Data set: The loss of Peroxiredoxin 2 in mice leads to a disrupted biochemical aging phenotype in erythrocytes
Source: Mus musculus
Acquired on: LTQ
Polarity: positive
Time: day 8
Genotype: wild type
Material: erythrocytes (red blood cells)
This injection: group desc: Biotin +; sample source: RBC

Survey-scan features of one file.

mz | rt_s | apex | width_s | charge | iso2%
460.2 | 181 | 9.4e3 | 1 | - | -
412.8 | 181 | 8.4e3 | 6 | - | -
131.2 | 181 | 1.4e4 | 13 | - | -
320.3 | 181 | 8.6e3 | 4 | - | -
121.1 | 182 | 2.1e4 | 13 | - | -
336.3 | 182 | 8.4e3 | 5 | - | -
296.1 | 182 | 7.9e3 | 2 | - | -
314.1 | 182 | 7.0e3 | 12 | - | -
411.6 | 182 | 4.6e4 | 12 | - | -
425.6 | 182 | 7.4e3 | 4 | - | -
115.2 | 183 | 1.2e4 | 35 | - | -
306.2 | 183 | 6.9e3 | 6 | - | -
348.1 | 183 | 8.4e3 | 4 | - | -
238.1 | 183 | 7.6e3 | 7 | - | -
347.0 | 183 | 6.8e3 | 3 | - | -
410.2 | 184 | 1.7e4 | 19 | - | -
101.2 | 184 | 1.1e4 | 29 | - | -
343.9 | 184 | 8.2e3 | 2 | - | -
264.1 | 184 | 7.6e3 | 10 | - | -
398.1 | 184 | 6.9e3 | 6 | - | -
182.2 | 185 | 5.8e4 | 3 | - | -
411.0 | 185 | 4.6e4 | 3 | - | -
583.1 | 185 | 7.6e3 | 3 | - | -
420.1 | 186 | 8.0e3 | 4 | 1 | -
563.1 | 186 | 6.6e4 | 3 | 1 | 10
416.2 | 186 | 1.4e4 | 2 | - | -
321.1 | 186 | 1.2e4 | 2 | - | -
412.6 | 186 | 1.1e4 | 5 | - | -
805.1 | 186 | 9.0e3 | 6 | - | -
303.1 | 186 | 7.9e3 | 2 | - | -
476.2 | 187 | 5.9e4 | 2 | 1 | 14
345.1 | 187 | 6.8e3 | 6 | - | -
310.1 | 187 | 6.7e3 | 7 | - | -
250.1 | 187 | 7.4e3 | 6 | - | -
349.2 | 187 | 7.2e3 | 2 | - | -
490.2 | 188 | 5.1e4 | 2 | - | -
338.1 | 188 | 8.2e3 | 3 | - | -
495.2 | 188 | 7.4e3 | 1 | 1 | -
227.1 | 188 | 1.5e4 | 13 | - | -
340.5 | 188 | 1.0e4 | 3 | - | -
267.1 | 189 | 7.7e3 | 4 | - | -
504.3 | 189 | 7.3e3 | 3 | 1 | -
322.2 | 189 | 6.8e3 | 5 | - | -
243.2 | 189 | 9.9e3 | 13 | - | -
461.8 | 190 | 1.2e4 | 3 | 1 | -
140.2 | 190 | 1.1e4 | 14 | - | -
315.5 | 190 | 7.3e3 | 2 | - | -
275.9 | 190 | 6.3e4 | 3 | 1 | -
470.8 | 190 | 2.4e4 | 2 | - | -
248.1 | 190 | 2.0e4 | 3 | - | -
632.8 | 190 | 1.6e4 | 3 | - | -
627.3 | 190 | 1.3e4 | 3 | - | -
585.2 | 190 | 9.7e3 | 2 | - | -
470.2 | 190 | 9.0e3 | 5 | - | -
563.1 | 191 | 4.9e4 | 2 | 1 | 9
255.1 | 191 | 4.4e4 | 2 | - | -
139.1 | 191 | 3.3e4 | 6 | - | -
348.1 | 191 | 3.1e4 | 2 | 1 | -
410.4 | 191 | 1.6e4 | 6 | - | -
628.0 | 191 | 1.5e4 | 3 | - | -
319.1 | 191 | 1.3e4 | 3 | - | -
317.3 | 191 | 1.1e4 | 3 | - | -
347.3 | 191 | 8.4e3 | 4 | - | -
448.2 | 191 | 2.4e4 | 3 | - | -
262.1 | 191 | 1.5e4 | 4 | - | -
275.3 | 191 | 1.5e4 | 3 | - | -
626.9 | 191 | 9.5e3 | 3 | - | -
386.8 | 191 | 8.9e3 | 4 | - | -
346.1 | 191 | 8.6e3 | 5 | - | -
447.3 | 191 | 8.0e3 | 4 | - | -
282.1 | 191 | 7.9e3 | 5 | - | -
317.9 | 191 | 7.7e3 | 8 | - | -
121.1 | 192 | 1.8e4 | 21 | - | -
320.0 | 192 | 1.1e4 | 2 | - | -
387.7 | 192 | 7.7e3 | 2 | - | -
138.2 | 193 | 1.3e4 | 22 | - | -
394.4 | 193 | 5.3e4 | 6 | - | -
189.1 | 193 | 1.7e4 | 21 | - | -
520.3 | 194 | 4.8e4 | 2 | 1 | -
172.2 | 194 | 4.0e4 | 7 | - | -
226.1 | 194 | 1.7e4 | 4 | - | -
408.9 | 194 | 1.1e4 | 11 | - | -
460.2 | 194 | 1.0e4 | 2 | - | -
411.8 | 194 | 3.5e4 | 6 | 1 | 18
425.9 | 194 | 1.2e4 | 3 | - | -
445.0 | 194 | 6.8e3 | 2 | - | -
534.2 | 195 | 3.4e4 | 2 | 1 | -
409.4 | 195 | 1.6e4 | 3 | - | -
464.1 | 195 | 9.7e3 | 2 | 1 | -
462.0 | 195 | 8.4e3 | 3 | - | -
249.1 | 195 | 8.1e3 | 11 | - | -
428.1 | 195 | 6.9e3 | 2 | - | -
361.2 | 195 | 3.1e4 | 2 | 1 | -
296.2 | 195 | 1.5e4 | 2 | - | -
349.2 | 195 | 8.9e3 | 3 | 1 | -
378.2 | 195 | 7.0e3 | 1 | - | -
244.1 | 196 | 1.3e4 | 22 | - | -
517.1 | 196 | 1.1e4 | 3 | - | -
295.1 | 196 | 1.1e4 | 4 | - | -
104.2 | 196 | 1.7e4 | 35 | - | -
190.1 | 197 | 2.1e4 | 22 | - | -
410.1 | 197 | 1.9e4 | 2 | - | -
222.1 | 197 | 1.3e4 | 22 | - | -
119.1 | 197 | 1.5e4 | 34 | - | -
376.2 | 197 | 7.0e3 | 2 | - | -
411.4 | 198 | 4.0e4 | 3 | - | -
287.1 | 198 | 1.1e4 | 12 | - | -
322.5 | 198 | 7.3e3 | 9 | - | -
485.2 | 199 | 8.1e3 | 2 | 1 | -
343.4 | 199 | 6.8e3 | 8 | - | -
125.2 | 199 | 9.2e3 | 21 | - | -
560.2 | 199 | 9.1e3 | 1 | - | -
412.4 | 199 | 1.6e4 | 6 | 1 | -
293.3 | 199 | 8.0e3 | 6 | - | -
564.3 | 200 | 4.5e4 | 2 | 1 | 11
411.0 | 200 | 3.6e4 | 13 | - | -
129.1 | 200 | 3.9e4 | 35 | - | -
810.9 | 200 | 1.1e4 | 13 | - | -
258.1 | 200 | 1.0e4 | 13 | - | -
578.2 | 201 | 2.5e4 | 3 | 1 | -
391.0 | 201 | 1.8e4 | 16 | - | -
504.3 | 201 | 9.2e3 | 2 | 1 | -
250.1 | 201 | 8.7e3 | 16 | - | -
318.0 | 202 | 7.8e3 | 8 | - | -
208.1 | 202 | 2.5e4 | 22 | - | -
209.0 | 202 | 2.2e4 | 22 | - | -
118.2 | 202 | 1.7e4 | 20 | - | -
409.2 | 202 | 1.4e4 | 8 | - | -
494.0 | 202 | 6.8e3 | 2 | 1 | -
411.8 | 202 | 3.1e4 | 4 | - | -
216.1 | 202 | 1.8e4 | 20 | - | -
385.3 | 202 | 9.9e3 | 3 | - | -
174.1 | 203 | 3.8e4 | 23 | - | -
179.1 | 204 | 1.9e4 | 22 | - | -
410.2 | 204 | 1.8e4 | 9 | - | -
126.2 | 204 | 9.1e3 | 22 | - | -
264.1 | 204 | 7.7e3 | 13 | - | -
210.0 | 204 | 4.3e4 | 10 | - | -
341.2 | 204 | 9.1e3 | 2 | - | -
267.1 | 205 | 1.1e4 | 19 | - | -
308.1 | 205 | 6.8e3 | 3 | - | -
192.1 | 205 | 3.2e4 | 3 | - | -
193.1 | 205 | 1.6e4 | 36 | - | -
260.0 | 205 | 1.4e4 | 15 | - | -
312.3 | 205 | 9.2e3 | 10 | - | -
608.3 | 206 | 3.6e4 | 2 | 1 | 20
315.3 | 206 | 7.4e3 | 6 | - | -
157.1 | 206 | 2.7e4 | 22 | - | -
146.1 | 206 | 2.5e4 | 3 | - | -
622.2 | 206 | 1.8e4 | 2 | 1 | -
252.1 | 206 | 8.2e3 | 13 | - | -
124.1 | 206 | 6.3e4 | 22 | - | -
378.0 | 206 | 1.2e4 | 2 | - | -
320.3 | 206 | 7.3e3 | 2 | - | -
548.3 | 207 | 7.7e3 | 3 | - | -
158.2 | 207 | 2.0e4 | 10 | - | -
273.1 | 207 | 1.2e4 | 22 | - | -
408.2 | 207 | 9.0e3 | 7 | - | -
149.0 | 208 | 5.1e4 | 22 | - | -
175.0 | 208 | 3.4e4 | 47 | - | -
176.1 | 208 | 3.2e4 | 8 | - | -
159.1 | 208 | 2.7e4 | 8 | - | -
161.0 | 208 | 2.5e4 | 35 | - | -
195.1 | 209 | 5.9e4 | 48 | - | -
128.2 | 209 | 1.7e4 | 4 | - | -
298.1 | 209 | 9.1e3 | 24 | - | -
340.2 | 209 | 6.8e3 | 8 | - | -
453.8 | 209 | 1.1e4 | 6 | 1 | -
408.7 | 209 | 9.8e3 | 4 | - | -
281.1 | 209 | 8.0e3 | 26 | - | -
167.0 | 210 | 4.5e4 | 48 | - | -
177.0 | 210 | 2.9e4 | 35 | - | -
178.1 | 210 | 2.3e4 | 47 | - | -
470.0 | 210 | 1.2e4 | 2 | 1 | -
475.4 | 210 | 8.2e3 | 3 | - | -
343.3 | 210 | 6.9e3 | 3 | - | -
464.2 | 210 | 3.1e4 | 2 | 1 | -
335.2 | 210 | 2.5e4 | 2 | - | -
652.3 | 210 | 2.1e4 | 2 | 1 | 11
286.1 | 210 | 1.1e4 | 10 | - | -
441.2 | 210 | 1.0e4 | 2 | - | -
163.1 | 211 | 2.6e4 | 55 | - | -
141.2 | 211 | 1.8e4 | 6 | - | -
370.1 | 211 | 1.1e4 | 3 | - | -
261.1 | 211 | 7.4e3 | 19 | - | -
666.3 | 211 | 9.5e3 | 1 | - | -
342.2 | 211 | 8.0e3 | 4 | - | -
390.2 | 212 | 1.2e4 | 4 | - | -
389.2 | 212 | 1.1e4 | 5 | - | -
287.0 | 212 | 9.9e3 | 10 | - | -
278.3 | 212 | 2.1e4 | 13 | - | -
309.2 | 212 | 1.2e4 | 2 | - | -
303.1 | 212 | 1.0e4 | 2 | - | -
334.0 | 212 | 1.0e4 | 6 | - | -
282.1 | 212 | 8.0e3 | 6 | - | -
290.1 | 212 | 1.6e4 | 3 | - | -
310.1 | 212 | 1.5e4 | 2 | - | -
266.1 | 212 | 1.5e4 | 2 | - | -
268.1 | 212 | 1.3e4 | 7 | - | -
474.0 | 212 | 1.0e4 | 3 | 1 | -
219.1 | 213 | 6.1e4 | 3 | - | -
426.2 | 213 | 5.6e4 | 3 | - | -
448.9 | 213 | 4.5e4 | 3 | - | -
597.9 | 213 | 3.7e4 | 3 | 1 | -
240.9 | 213 | 3.4e4 | 3 | - | -
431.0 | 213 | 2.8e4 | 3 | - | -
449.7 | 213 | 2.6e4 | 3 | - | -
220.1 | 213 | 2.4e4 | 6 | - | -
289.1 | 213 | 2.1e4 | 5 | - | -
611.9 | 213 | 2.0e4 | 2 | 1 | -
450.7 | 213 | 1.7e4 | 2 | - | -
398.0 | 213 | 1.5e4 | 2 | - | -
405.0 | 213 | 1.5e4 | 2 | - | -
237.1 | 213 | 1.4e4 | 4 | - | -
284.2 | 213 | 1.2e4 | 6 | - | -
600.9 | 213 | 1.2e4 | 2 | 1 | -
400.1 | 213 | 1.1e4 | 2 | - | -
452.4 | 213 | 8.8e3 | 3 | - | -
596.9 | 213 | 5.3e4 | 3 | - | -
594.8 | 213 | 4.8e4 | 2 | - | -
316.0 | 213 | 3.3e4 | 3 | - | -
414.5 | 213 | 3.1e4 | 3 | - | -
363.1 | 213 | 1.9e4 | 1 | 1 | -
338.0 | 213 | 1.5e4 | 2 | - | -
333.0 | 213 | 1.3e4 | 4 | - | -
758.3 | 213 | 1.2e4 | 2 | - | -
420.1 | 213 | 1.2e4 | 7 | - | -
565.3 | 213 | 1.1e4 | 3 | - | -
421.2 | 213 | 8.2e3 | 1 | - | -
583.9 | 213 | 7.5e3 | 2 | 1 | -
445.0 | 214 | 6.8e4 | 3 | - | -
425.2 | 214 | 5.9e4 | 3 | - | -
448.0 | 214 | 5.7e4 | 3 | - | -
415.2 | 214 | 5.4e4 | 3 | - | -
424.2 | 214 | 5.3e4 | 3 | - | -
359.3 | 214 | 3.7e4 | 2 | - | -
593.9 | 214 | 3.6e4 | 2 | - | -
228.0 | 214 | 3.1e4 | 3 | - | -
606.1 | 214 | 2.3e4 | 1 | 1 | -
399.2 | 214 | 1.9e4 | 3 | - | -
429.3 | 214 | 1.8e4 | 2 | - | -
337.0 | 214 | 1.6e4 | 5 | - | -
358.2 | 214 | 1.4e4 | 4 | - | -
563.2 | 214 | 1.4e4 | 1 | 1 | -
498.3 | 214 | 9.4e3 | 4 | - | -
617.0 | 214 | 8.2e3 | 3 | - | -
591.5 | 214 | 7.4e3 | 3 | - | -
374.1 | 214 | 7.3e3 | 5 | - | -
595.9 | 214 | 6.0e4 | 3 | - | -
427.2 | 214 | 4.8e4 | 3 | 1 | -
578.0 | 214 | 3.2e4 | 2 | - | -
233.2 | 214 | 2.9e4 | 4 | - | -
416.1 | 214 | 2.8e4 | 3 | - | -
336.3 | 214 | 2.4e4 | 2 | - | -
375.4 | 214 | 1.6e4 | 2 | - | -
331.9 | 214 | 1.3e4 | 4 | - | -
407.7 | 214 | 1.2e4 | 5 | - | -
604.9 | 214 | 1.1e4 | 4 | - | -
460.0 | 214 | 1.1e4 | 3 | - | -
608.7 | 214 | 7.8e3 | 3 | - | -
134.3 | 214 | 5.7e4 | 4 | - | -
610.8 | 214 | 2.4e4 | 2 | - | -
138.2 | 214 | 1.3e4 | 29 | - | -
592.6 | 214 | 1.3e4 | 4 | - | -
600.3 | 214 | 1.0e4 | 3 | - | -
618.0 | 214 | 9.5e3 | 1 | - | -
362.8 | 214 | 7.5e3 | 7 | - | -
298.0 | 215 | 3.1e4 | 5 | - | -
296.2 | 215 | 2.7e4 | 4 | - | -
311.1 | 215 | 2.2e4 | 3 | - | -
314.2 | 215 | 2.2e4 | 5 | - | -
312.1 | 215 | 2.2e4 | 3 | - | -
357.2 | 215 | 1.9e4 | 2 | - | -
265.1 | 215 | 1.4e4 | 9 | - | -
443.9 | 215 | 1.2e4 | 5 | - | -
282.1 | 215 | 9.7e3 | 2 | - | -
367.1 | 215 | 7.7e3 | 5 | - | -
410.6 | 215 | 2.6e4 | 5 | - | -
296.9 | 215 | 2.5e4 | 4 | - | -
696.3 | 215 | 1.5e4 | 2 | - | -
409.1 | 215 | 1.1e4 | 5 | - | -
811.2 | 215 | 8.8e3 | 3 | 1 | -
710.3 | 215 | 6.7e3 | 1 | - | -
164.1 | 216 | 4.7e4 | 39 | - | -
308.1 | 216 | 1.0e4 | 3 | - | -
364.1 | 216 | 9.7e3 | 2 | - | -
364.8 | 216 | 9.5e3 | 2 | - | -
104.2 | 216 | 1.6e4 | 59 | - | -
412.5 | 216 | 1.5e4 | 6 | - | -
257.2 | 216 | 1.5e4 | 3 | - | -
463.4 | 216 | 7.3e3 | 1 | - | -
141.2 | 216 | 1.9e4 | 4 | - | -
810.8 | 216 | 8.0e3 | 4 | - | -
100.2 | 217 | 2.5e4 | 38 | - | -
343.2 | 217 | 1.7e4 | 2 | - | -
262.1 | 217 | 1.4e4 | 3 | - | -
105.1 | 217 | 1.2e4 | 38 | - | -
343.0 | 217 | 2.3e4 | 4 | - | -
344.2 | 217 | 1.2e4 | 2 | - | -
478.1 | 217 | 7.0e3 | 3 | - | -
453.3 | 218 | 8.3e3 | 2 | - | -
520.1 | 218 | 6.9e3 | 5 | - | -
189.2 | 218 | 2.9e4 | 4 | - | -
303.0 | 218 | 9.0e3 | 3 | - | -
190.0 | 219 | 6.1e4 | 3 | - | -
379.4 | 219 | 2.1e4 | 3 | 1 | 22
378.1 | 219 | 1.0e4 | 3 | - | -
338.9 | 219 | 9.5e3 | 5 | - | -
379.2 | 219 | 3.8e4 | 4 | 1 | -
463.9 | 219 | 6.4e4 | 2 | 1 | 11
386.3 | 219 | 1.4e4 | 3 | - | -
377.3 | 219 | 9.9e3 | 2 | - | -
410.1 | 220 | 2.3e4 | 8 | - | -
420.1 | 220 | 1.0e4 | 11 | - | -
453.9 | 220 | 1.3e4 | 12 | - | -
124.1 | 221 | 6.5e4 | 72 | - | -
411.1 | 221 | 3.5e4 | 8 | - | -
608.1 | 221 | 8.6e3 | 2 | - | -
355.2 | 221 | 6.7e3 | 14 | - | -
413.3 | 221 | 8.3e3 | 3 | - | -
384.4 | 221 | 6.7e3 | 6 | - | -
369.4 | 222 | 1.0e4 | 11 | - | -
176.1 | 222 | 2.5e4 | 38 | - | -
319.1 | 222 | 2.0e4 | 2 | - | -
401.3 | 223 | 3.3e4 | 3 | - | -
142.2 | 223 | 9.2e3 | 18 | - | -
345.0 | 223 | 8.3e3 | 6 | - | -
784.4 | 223 | 7.9e3 | 2 | - | -
308.9 | 223 | 1.1e4 | 7 | - | -
375.1 | 223 | 6.8e3 | 3 | - | -
408.4 | 224 | 1.8e4 | 3 | - | -
409.2 | 224 | 1.6e4 | 8 | - | -
144.2 | 224 | 1.1e4 | 37 | - | -
412.8 | 224 | 1.0e4 | 9 | 1 | -
305.2 | 224 | 9.9e3 | 2 | - | -
303.0 | 224 | 8.6e3 | 4 | - | -
360.4 | 224 | 7.0e3 | 5 | - | -
295.2 | 224 | 1.1e4 | 15 | - | -
410.0 | 225 | 1.5e4 | 4 | - | -
143.2 | 225 | 2.8e4 | 6 | - | -
160.2 | 225 | 2.6e4 | 12 | - | -
812.1 | 225 | 8.0e3 | 6 | - | -
413.4 | 225 | 7.4e3 | 3 | - | -
315.2 | 226 | 1.6e4 | 6 | - | -
406.6 | 226 | 7.3e3 | 9 | - | -
240.1 | 226 | 4.1e4 | 2 | - | -
321.2 | 226 | 3.6e4 | 2 | - | -
423.3 | 226 | 3.5e4 | 3 | 1 | -
121.2 | 226 | 1.4e4 | 33 | - | -
453.5 | 226 | 9.6e3 | 2 | 1 | -
414.7 | 226 | 8.5e3 | 4 | - | -
322.2 | 227 | 1.5e4 | 9 | - | -
320.4 | 227 | 7.9e3 | 6 | - | -
430.3 | 227 | 1.4e4 | 2 | - | -
331.8 | 227 | 9.9e3 | 3 | - | -
328.2 | 227 | 8.7e3 | 9 | - | -
406.2 | 227 | 7.4e3 | 3 | - | -
101.2 | 228 | 5.8e4 | 3 | - | -
163.1 | 228 | 5.1e4 | 4 | - | -
123.1 | 228 | 2.8e4 | 74 | - | -
132.3 | 228 | 1.4e4 | 6 | - | -
360.1 | 228 | 1.0e4 | 3 | - | -
376.3 | 228 | 1.0e4 | 3 | - | -
362.1 | 228 | 7.5e3 | 4 | - | -
431.3 | 228 | 7.0e3 | 8 | - | -
382.2 | 228 | 6.8e3 | 3 | - | -
378.0 | 229 | 3.5e4 | 3 | 1 | 24
377.1 | 229 | 2.5e4 | 2 | - | -
319.0 | 229 | 2.0e4 | 2 | - | -
376.0 | 229 | 1.7e4 | 3 | - | -
382.3 | 229 | 1.4e4 | 3 | - | -
361.2 | 229 | 1.1e4 | 3 | - | -
408.5 | 229 | 1.0e4 | 5 | - | -
291.1 | 229 | 9.1e3 | 3 | - | -
345.3 | 229 | 8.7e3 | 5 | - | -
425.4 | 229 | 8.4e3 | 3 | - | -
441.2 | 229 | 7.7e3 | 2 | - | -
381.1 | 229 | 7.4e3 | 3 | - | -
421.4 | 229 | 7.3e3 | 2 | - | -
435.4 | 229 | 7.2e3 | 8 | - | -
329.3 | 229 | 2.3e4 | 8 | - | -
254.1 | 229 | 2.1e4 | 3 | - | -
445.3 | 230 | 2.9e4 | 3 | 1 | 15
293.2 | 230 | 9.8e3 | 11 | - | -
275.1 | 230 | 7.2e3 | 9 | - | -
452.3 | 230 | 1.8e4 | 2 | - | -
162.1 | 230 | 1.5e4 | 55 | - | -
444.0 | 230 | 7.6e3 | 2 | - | -
432.2 | 230 | 1.0e4 | 3 | - | -
458.1 | 231 | 8.2e3 | 3 | - | -
810.4 | 232 | 6.9e3 | 8 | - | -
449.8 | 232 | 6.8e3 | 3 | - | -
411.4 | 232 | 5.4e4 | 11 | 1 | -
243.1 | 232 | 2.2e4 | 3 | - | -
467.3 | 232 | 2.7e4 | 2 | - | -
474.4 | 233 | 1.4e4 | 2 | 1 | 29
411.7 | 233 | 4.1e4 | 4 | 1 | -
295.2 | 233 | 1.6e4 | 3 | - | -
409.3 | 233 | 1.3e4 | 3 | - | -
272.1 | 234 | 1.7e4 | 5 | - | -
